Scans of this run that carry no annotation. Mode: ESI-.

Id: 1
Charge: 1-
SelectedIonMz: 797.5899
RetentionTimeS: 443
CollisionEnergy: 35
mz_values: [95.1143, 112.9848, 115.0983, 223.7925, 247.7705, 299.2253, 364.1062, 739.5544, 754.5811]
intensity_values: [59, 101, 88, 119, 120, 126, 138, 145, 1000]

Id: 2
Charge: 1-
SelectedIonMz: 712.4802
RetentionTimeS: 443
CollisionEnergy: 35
mz_values: [100.9336, 140.1384, 154.0239, 158.9756, 159.0602, 184.8834, 297.7347, 320.3076, 521.1611, 622.8904, 671.6143]
intensity_values: [1000, 381, 383, 464, 339, 357, 396, 419, 380, 349, 461]

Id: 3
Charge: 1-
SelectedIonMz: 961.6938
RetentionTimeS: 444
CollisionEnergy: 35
mz_values: [105.0587, 129.0431, 130.9046, 158.8066, 162.1575, 174.0602, 253.2164, 293.2107, 305.8698, 561.8426, 593.7627]
intensity_values: [494, 531, 561, 719, 770, 719, 1000, 858, 763, 882, 861]

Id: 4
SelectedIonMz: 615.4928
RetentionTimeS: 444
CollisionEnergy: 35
mz_values: [87.0423, 88.9033, 156.9002, 158.0049, 169.0163, 173.0279, 211.8577, 248.1609, 296.8048, 466.1217, 503.0938, 504.5272, 519.1420, 574.3972]
intensity_values: [798, 771, 932, 771, 760, 746, 693, 724, 777, 895, 862, 854, 964, 1000]

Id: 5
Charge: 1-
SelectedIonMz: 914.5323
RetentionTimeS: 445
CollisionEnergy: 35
mz_values: [94.9363, 101.8550, 108.0000, 112.9849, 116.1554, 153.8697, 180.9720, 230.2471, 247.2532, 414.7032, 416.3886, 519.3192, 548.1597, 745.5080, 846.6510]
intensity_values: [120, 158, 137, 1000, 167, 203, 317, 217, 258, 221, 222, 236, 239, 308, 381]

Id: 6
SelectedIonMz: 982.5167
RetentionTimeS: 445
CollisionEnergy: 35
mz_values: [112.9849, 115.1496, 120.0065, 140.9151, 141.9786, 148.1475, 213.9920, 263.8042, 299.7302, 497.4783, 942.6533]
intensity_values: [1000, 358, 367, 500, 415, 427, 681, 598, 595, 621, 711]

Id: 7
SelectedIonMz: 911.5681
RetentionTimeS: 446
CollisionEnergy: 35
mz_values: [99.1205, 112.9848, 115.0320, 117.1096, 140.1472, 170.0290, 179.1478, 180.9727, 266.8762, 306.2973, 342.1214, 518.2974, 586.9995, 715.5728, 818.8653]
intensity_values: [121, 1000, 153, 161, 204, 227, 186, 208, 250, 232, 285, 270, 279, 681, 274]

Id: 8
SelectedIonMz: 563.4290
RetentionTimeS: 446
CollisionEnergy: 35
mz_values: [140.1574, 158.9755, 165.8643, 245.1362, 252.0079, 280.2349, 281.2476, 282.2506, 283.2536, 317.1792, 563.4299]
intensity_values: [51, 66, 56, 62, 65, 80, 87, 177, 126, 63, 1000]

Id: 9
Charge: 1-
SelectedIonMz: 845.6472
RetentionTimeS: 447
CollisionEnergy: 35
mz_values: [101.0077, 112.9849, 119.8526, 120.1216, 131.9343, 140.0457, 157.8366, 199.0227, 281.2468, 282.2494, 353.7385, 354.0058, 513.2501, 582.4053, 589.4528, 687.6444, 801.6483]
intensity_values: [86, 1000, 109, 106, 99, 110, 124, 156, 311, 221, 146, 176, 163, 186, 175, 219, 260]

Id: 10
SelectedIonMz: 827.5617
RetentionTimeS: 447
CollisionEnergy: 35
mz_values: [92.0685, 93.0561, 96.9595, 135.8746, 172.1124, 201.8679, 322.7975, 485.7217, 642.9273, 684.8622, 691.4438, 718.2851, 819.7289, 827.5574]
intensity_values: [330, 291, 1000, 429, 515, 658, 603, 610, 678, 703, 967, 674, 620, 739]

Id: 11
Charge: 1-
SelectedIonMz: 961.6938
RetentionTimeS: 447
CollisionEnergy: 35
mz_values: [105.8892, 144.9955, 185.0891, 253.7893, 867.2354]
intensity_values: [398, 549, 610, 650, 1000]

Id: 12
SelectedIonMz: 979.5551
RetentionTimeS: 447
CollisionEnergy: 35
mz_values: [106.0437, 110.1423, 112.9849, 119.0612, 127.1498, 135.8587, 144.9988, 202.9045, 255.2322, 384.4080, 660.6703]
intensity_values: [202, 187, 1000, 187, 201, 242, 207, 256, 275, 327, 324]

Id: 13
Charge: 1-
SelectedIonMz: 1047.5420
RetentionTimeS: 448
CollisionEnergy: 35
mz_values: [112.9849, 118.1321, 232.8426, 238.2877, 246.8428, 248.9591, 977.7355, 1040.8921]
intensity_values: [1000, 427, 581, 623, 700, 901, 668, 779]

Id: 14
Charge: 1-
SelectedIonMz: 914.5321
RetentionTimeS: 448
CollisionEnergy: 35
mz_values: [112.9850, 122.1273, 170.1360, 173.0849, 175.0752, 176.9931, 218.0842, 281.2471, 299.0612, 702.5977, 822.5051]
intensity_values: [1000, 470, 497, 423, 478, 432, 416, 692, 435, 566, 611]

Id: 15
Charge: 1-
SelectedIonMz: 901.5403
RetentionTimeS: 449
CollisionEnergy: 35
mz_values: [102.9561, 134.1182, 161.2005, 169.0883, 202.9623, 272.9784, 337.8191, 402.3787, 459.9113, 467.5349, 504.3466, 715.5725]
intensity_values: [953, 478, 537, 512, 577, 579, 686, 632, 625, 620, 653, 1000]

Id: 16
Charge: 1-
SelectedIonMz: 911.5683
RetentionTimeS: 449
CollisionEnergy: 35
mz_values: [100.0173, 112.9849, 118.1599, 180.9718, 192.9522, 194.9673, 201.0807, 219.2440, 294.9636, 305.9644, 434.3482, 495.5640, 527.7698, 556.5235, 715.5728]
intensity_values: [53, 1000, 61, 184, 81, 80, 91, 70, 92, 77, 86, 87, 104, 90, 714]

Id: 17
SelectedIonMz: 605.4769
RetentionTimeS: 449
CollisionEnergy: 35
mz_values: [100.9331, 127.1234, 158.9742, 376.7075, 423.6638, 544.2851, 564.9623, 605.4736]
intensity_values: [815, 495, 761, 475, 485, 519, 484, 1000]

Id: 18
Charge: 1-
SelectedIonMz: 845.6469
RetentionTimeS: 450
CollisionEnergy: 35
mz_values: [103.9257, 107.0710, 112.9850, 123.8854, 162.9327, 181.1221, 186.1228, 255.2322, 281.2469, 282.7852, 288.2658, 296.1528, 303.1001, 368.3971, 425.2723, 436.4478, 461.4091, 544.4825, 562.4933, 592.5046, 669.5615, 801.6446]
intensity_values: [22, 24, 47, 29, 34, 44, 57, 49, 94, 39, 40, 43, 36, 43, 51, 40, 45, 354, 359, 189, 52, 1000]

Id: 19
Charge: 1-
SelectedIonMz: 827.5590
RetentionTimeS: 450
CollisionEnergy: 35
mz_values: [96.9594, 96.9690, 102.1001, 111.0769, 122.1408, 144.9960, 145.9714, 160.1736, 168.0416, 327.7007, 691.4444, 767.6042, 827.5618]
intensity_values: [1000, 177, 181, 206, 258, 234, 299, 259, 357, 307, 363, 979, 922]

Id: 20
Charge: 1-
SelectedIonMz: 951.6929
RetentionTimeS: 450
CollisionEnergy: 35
mz_values: [115.8407, 117.9939, 141.9365, 163.0090, 240.1424, 274.9112, 277.3010, 312.8389, 319.8370, 375.1736, 471.1501, 568.7480, 690.1064, 919.4399, 951.6930]
intensity_values: [51, 59, 70, 68, 78, 81, 89, 83, 100, 87, 83, 92, 102, 88, 1000]

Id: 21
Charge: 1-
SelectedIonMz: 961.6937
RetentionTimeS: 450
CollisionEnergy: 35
mz_values: [104.9060, 104.9100, 109.9851, 118.0694, 119.1171, 126.8418, 162.9528, 198.7671, 293.1374, 303.2643, 362.1107, 408.2676, 520.1078, 716.5846]
intensity_values: [562, 563, 549, 530, 585, 626, 767, 772, 979, 909, 1000, 853, 946, 941]

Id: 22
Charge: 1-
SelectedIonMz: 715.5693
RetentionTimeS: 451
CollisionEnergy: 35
mz_values: [104.6183, 144.3292, 151.7097, 173.4001, 173.4098, 192.5161, 463.7097, 659.2945, 715.5781]
intensity_values: [117, 104, 120, 507, 1000, 107, 108, 112, 255]

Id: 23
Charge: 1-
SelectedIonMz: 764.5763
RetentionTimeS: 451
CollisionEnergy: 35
mz_values: [112.9735, 144.8201, 168.0420, 191.0007, 302.9329, 339.1083, 452.2720, 628.5182, 629.5201, 703.5397, 715.5728, 719.3727, 719.5694]
intensity_values: [22, 24, 149, 28, 34, 38, 42, 73, 367, 39, 1000, 107, 305]

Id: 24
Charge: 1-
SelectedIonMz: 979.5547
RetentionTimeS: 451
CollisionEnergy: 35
mz_values: [97.0786, 112.9849, 120.0290, 145.9449, 224.1261, 226.7669, 281.7745, 308.8472, 423.9250, 477.2763, 565.0990, 633.5202]
intensity_values: [222, 1000, 211, 264, 292, 376, 351, 324, 384, 380, 382, 390]

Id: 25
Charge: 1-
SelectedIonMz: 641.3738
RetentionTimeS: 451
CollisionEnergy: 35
mz_values: [122.1205, 122.1272, 141.0931, 169.1588, 243.2939, 306.0098, 356.3069, 417.7526, 464.2716, 465.2701, 493.4827, 505.3192, 506.3235, 507.3191, 574.2477, 597.3694]
intensity_values: [138, 147, 153, 163, 132, 155, 120, 137, 272, 424, 148, 211, 168, 563, 129, 1000]

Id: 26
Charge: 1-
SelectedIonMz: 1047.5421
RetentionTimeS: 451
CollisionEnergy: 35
mz_values: [112.9850, 137.1438, 186.8015, 200.8184, 245.1650, 338.2865, 356.0186, 367.1418, 367.9743, 506.4976, 799.6060, 954.1337]
intensity_values: [1000, 345, 451, 388, 550, 511, 448, 507, 439, 537, 471, 552]

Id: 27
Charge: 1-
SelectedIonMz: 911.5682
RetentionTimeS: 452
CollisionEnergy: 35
mz_values: [112.9849, 122.1560, 153.9789, 173.1353, 200.8034, 264.9143, 345.3738, 439.2907, 517.4009, 598.2579, 715.5737, 872.1808]
intensity_values: [1000, 90, 122, 173, 166, 188, 148, 142, 165, 157, 621, 175]

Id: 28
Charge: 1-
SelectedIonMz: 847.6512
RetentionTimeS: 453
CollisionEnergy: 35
mz_values: [116.0266, 136.0530, 144.1605, 186.1228, 272.7783, 281.2478, 282.2500, 308.7073, 408.2665, 412.9272, 429.8385, 452.2101, 516.2194, 544.4825, 562.4939, 592.5052, 665.3782, 801.6452, 847.6578]
intensity_values: [43, 59, 53, 70, 85, 111, 69, 71, 71, 78, 89, 92, 82, 399, 232, 123, 83, 1000, 317]

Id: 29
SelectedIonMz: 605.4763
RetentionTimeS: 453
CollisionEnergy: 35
mz_values: [83.9572, 96.8649, 100.9328, 115.9200, 151.8832, 158.9747, 228.2612, 246.1097, 417.7578, 429.0045, 439.8952, 482.5026, 605.4772]
intensity_values: [318, 326, 719, 525, 330, 1000, 387, 344, 338, 330, 328, 345, 636]

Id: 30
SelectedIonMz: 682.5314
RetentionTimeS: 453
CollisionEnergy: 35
mz_values: [97.9746, 107.8483, 113.0240, 151.1431, 261.1859, 600.8455, 651.5917]
intensity_values: [745, 771, 1000, 718, 841, 809, 681]

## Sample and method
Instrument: Obitrap ID-X Tribrid
Study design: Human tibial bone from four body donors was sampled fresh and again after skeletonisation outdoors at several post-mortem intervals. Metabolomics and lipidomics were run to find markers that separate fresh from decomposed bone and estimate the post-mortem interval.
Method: HILIC, negative ESI, metabolomics
Run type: pooled QC
Sample: material: Bone
Project: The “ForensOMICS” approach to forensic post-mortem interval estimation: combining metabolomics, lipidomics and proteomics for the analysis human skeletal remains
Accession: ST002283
